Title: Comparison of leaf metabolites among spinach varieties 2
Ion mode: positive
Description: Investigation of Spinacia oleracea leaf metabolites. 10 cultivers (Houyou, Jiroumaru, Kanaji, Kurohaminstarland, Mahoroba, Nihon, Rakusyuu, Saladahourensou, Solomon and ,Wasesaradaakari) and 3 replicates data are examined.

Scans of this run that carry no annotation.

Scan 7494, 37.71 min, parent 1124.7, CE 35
major (over 30%): [1065.6 1066.6]
moderate (5 to 30%): [994.6 995.6 1105.7 1106.7]

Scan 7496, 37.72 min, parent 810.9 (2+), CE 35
major (over 30%): [680.1 736.5]
moderate (5 to 30%): [666.2 681.0 722.6 727.8 737.4 788.1 793.2 1065.4 1164.6 1165.6 1221.5]
minor (up to 5%): [994.4 1222.8]

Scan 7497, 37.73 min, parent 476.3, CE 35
major (over 30%): [335.3 458.2]
moderate (5 to 30%): [261.3 415.2]

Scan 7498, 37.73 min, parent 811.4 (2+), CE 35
major (over 30%): [680.5 736.7]
moderate (5 to 30%): [666.2 679.9 722.6 737.5 788.2 788.9 793.3 794.0 1065.5 1066.5 1164.6 1165.5 1222.6]
minor (up to 5%): [801.8 1166.6]

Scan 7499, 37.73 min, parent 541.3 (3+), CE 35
major (over 30%): [736.9]
moderate (5 to 30%): [491.6 509.8 526.0]
minor (up to 5%): [680.5]

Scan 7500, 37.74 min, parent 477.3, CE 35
major (over 30%): [335.3 336.4 458.2 459.2]
moderate (5 to 30%): [261.3 415.3 416.4]

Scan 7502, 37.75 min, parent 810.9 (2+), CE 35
major (over 30%): [680.2 736.3 737.0 788.1]
moderate (5 to 30%): [308.2 666.1 722.6 788.9 793.2 801.7 994.4 1065.6 1164.5 1165.5 1166.5 1221.5 1222.6]
minor (up to 5%): [794.2 995.5 1066.5]

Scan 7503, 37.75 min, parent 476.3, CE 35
major (over 30%): [335.3 458.2]
moderate (5 to 30%): [261.3 415.2]

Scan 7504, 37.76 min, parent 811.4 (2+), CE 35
major (over 30%): [680.2 736.4 737.0]
moderate (5 to 30%): [666.1 681.0 722.7 723.5 727.8 788.2 788.9 793.6 801.7 1065.5 1066.5 1164.6 1165.6 1166.6 1221.5 1222.6]
minor (up to 5%): [667.0]

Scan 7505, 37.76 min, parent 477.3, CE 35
major (over 30%): [335.3 336.3 458.3 459.2]
moderate (5 to 30%): [262.2 416.1]

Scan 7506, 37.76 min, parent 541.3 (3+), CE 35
major (over 30%): [736.9]
moderate (5 to 30%): [491.6 509.9 526.0]
minor (up to 5%): [680.4]

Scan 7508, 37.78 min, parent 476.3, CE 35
major (over 30%): [335.4 458.3]
moderate (5 to 30%): [261.4 415.2]

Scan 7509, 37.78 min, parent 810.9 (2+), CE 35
major (over 30%): [679.9 680.5 736.4 737.0 788.0 1164.5]
moderate (5 to 30%): [308.3 666.1 722.4 723.1 727.7 793.2 794.1 801.6 994.5 1065.5 1066.5 1165.5 1221.6]

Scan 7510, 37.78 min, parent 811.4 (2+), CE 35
major (over 30%): [680.2 736.8]
moderate (5 to 30%): [666.3 666.9 681.1 722.7 723.5 737.6 788.2 789.1 793.6 801.9 1066.5 1164.5 1165.6 1166.6 1222.7]
minor (up to 5%): [794.5 995.5]

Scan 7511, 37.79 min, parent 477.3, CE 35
major (over 30%): [335.3 336.3 458.3 459.2]
moderate (5 to 30%): [416.3]
minor (up to 5%): [262.4 415.2]

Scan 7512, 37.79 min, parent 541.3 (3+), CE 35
major (over 30%): [736.8]
moderate (5 to 30%): [491.6 509.9]
minor (up to 5%): [526.0 680.1]

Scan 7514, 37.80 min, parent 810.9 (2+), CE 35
major (over 30%): [680.1 722.6 736.3 737.1 788.2]
moderate (5 to 30%): [666.1 681.0 723.6 727.6 789.0 793.2 793.9 801.7 994.6 1065.5 1066.5 1164.5 1165.6 1221.5 1222.6]
minor (up to 5%): [308.3 1166.6]

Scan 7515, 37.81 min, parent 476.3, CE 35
major (over 30%): [335.4 458.2]
moderate (5 to 30%): [261.3 415.2]

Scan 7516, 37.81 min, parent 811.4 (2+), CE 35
major (over 30%): [680.5 736.3 736.9 737.6 788.3]
moderate (5 to 30%): [308.2 666.2 667.1 679.8 722.7 723.3 728.2 789.0 793.3 794.1 802.1 1065.5 1066.5 1164.6 1165.6 1166.6 1221.6 1222.6]
minor (up to 5%): [456.3 538.3 681.5 994.5 995.5 1223.6]

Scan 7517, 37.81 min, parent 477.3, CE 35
major (over 30%): [336.3 459.3]
moderate (5 to 30%): [262.2 335.3 416.3 458.3]

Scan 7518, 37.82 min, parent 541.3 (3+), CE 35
major (over 30%): [736.7]
moderate (5 to 30%): [491.5 509.8 525.9 737.4]
minor (up to 5%): [498.0 680.3]

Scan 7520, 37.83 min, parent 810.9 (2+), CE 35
major (over 30%): [680.1 736.6]
moderate (5 to 30%): [665.8 666.4 722.7 737.5 788.1 793.5 1065.5 1164.5 1165.5 1221.5]
minor (up to 5%): [801.6 1066.5 1222.7]

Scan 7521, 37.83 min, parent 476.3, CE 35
major (over 30%): [335.3 458.2]
moderate (5 to 30%): [415.2]
minor (up to 5%): [261.3]

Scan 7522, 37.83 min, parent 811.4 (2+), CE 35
major (over 30%): [680.2 736.7 737.5]
moderate (5 to 30%): [665.9 666.6 681.0 722.6 723.3 727.8 788.2 793.4 802.2 1066.5 1164.5 1165.5 1166.6 1222.6]
minor (up to 5%): [789.1 794.1 1065.5 1221.5]

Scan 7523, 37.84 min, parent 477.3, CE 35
major (over 30%): [335.2 336.2 458.4 459.3]
moderate (5 to 30%): [262.4 416.3]

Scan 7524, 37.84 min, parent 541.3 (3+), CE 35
major (over 30%): [736.8]
moderate (5 to 30%): [491.5 509.9 680.3 737.4]

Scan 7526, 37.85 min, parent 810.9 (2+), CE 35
major (over 30%): [680.2 736.3 737.0 788.1]
moderate (5 to 30%): [666.1 722.7 727.8 793.3 801.6 994.5 1065.5 1066.5 1164.5 1165.5 1221.6 1222.6]
minor (up to 5%): [679.6 794.1]

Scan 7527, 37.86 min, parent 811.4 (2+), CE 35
major (over 30%): [680.2 736.3 737.0]
moderate (5 to 30%): [666.2 681.1 723.1 727.7 728.5 787.9 788.7 793.3 794.1 802.0 1065.5 1066.6 1164.5 1165.6 1221.5 1222.6]
minor (up to 5%): [308.2 722.4 1166.5]

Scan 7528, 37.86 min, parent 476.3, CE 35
major (over 30%): [335.3 458.1]
moderate (5 to 30%): [261.3 415.3]

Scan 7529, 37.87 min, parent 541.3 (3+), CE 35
major (over 30%): [736.9]
moderate (5 to 30%): [491.6 510.0 526.0]
minor (up to 5%): [680.5]

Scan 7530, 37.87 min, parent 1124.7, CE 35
major (over 30%): [1065.8 1066.7]
moderate (5 to 30%): [995.6 1105.7 1106.7]
minor (up to 5%): [994.6]

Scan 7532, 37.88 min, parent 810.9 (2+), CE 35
major (over 30%): [680.0 736.4 737.0]
moderate (5 to 30%): [666.1 681.0 722.4 723.1 727.8 788.1 793.3 801.7 994.4 1065.5 1066.5 1164.5 1165.5 1221.5 1222.6]

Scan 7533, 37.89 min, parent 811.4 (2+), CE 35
major (over 30%): [680.2 736.6]
moderate (5 to 30%): [665.9 666.7 681.1 722.3 723.1 727.7 737.5 787.9 788.5 793.3 802.1 1065.5 1066.5 1164.5 1165.5 1166.6 1221.6 1222.6]
minor (up to 5%): [794.1 994.4]

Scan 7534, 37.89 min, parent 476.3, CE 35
major (over 30%): [335.3 458.2]
moderate (5 to 30%): [415.2]
minor (up to 5%): [261.3]

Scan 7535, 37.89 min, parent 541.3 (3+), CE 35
major (over 30%): [736.8]
moderate (5 to 30%): [491.5 509.9 525.9 680.3 737.4]

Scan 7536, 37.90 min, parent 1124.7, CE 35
major (over 30%): [1065.7 1066.6]
moderate (5 to 30%): [994.6 995.7 1105.7 1106.7]

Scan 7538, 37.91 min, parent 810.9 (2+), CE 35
major (over 30%): [680.1 736.6]
moderate (5 to 30%): [665.9 666.6 680.9 722.6 727.7 737.5 788.1 793.3 1065.4 1066.5 1164.5 1165.5 1221.5]
minor (up to 5%): [789.0 994.5]

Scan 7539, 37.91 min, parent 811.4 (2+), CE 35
major (over 30%): [680.7 736.7]
moderate (5 to 30%): [666.3 679.8 722.4 723.1 737.5 788.3 789.1 794.0 1065.5 1066.5 1164.6 1165.6 1222.6]
minor (up to 5%): [727.7 801.7 1166.6 1221.7]

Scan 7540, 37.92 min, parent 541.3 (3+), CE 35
major (over 30%): [736.8]
moderate (5 to 30%): [491.5 509.9 526.0 737.5]
minor (up to 5%): [498.1 680.3]

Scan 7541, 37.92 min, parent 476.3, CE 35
major (over 30%): [335.3 458.2]
moderate (5 to 30%): [261.4 415.2]
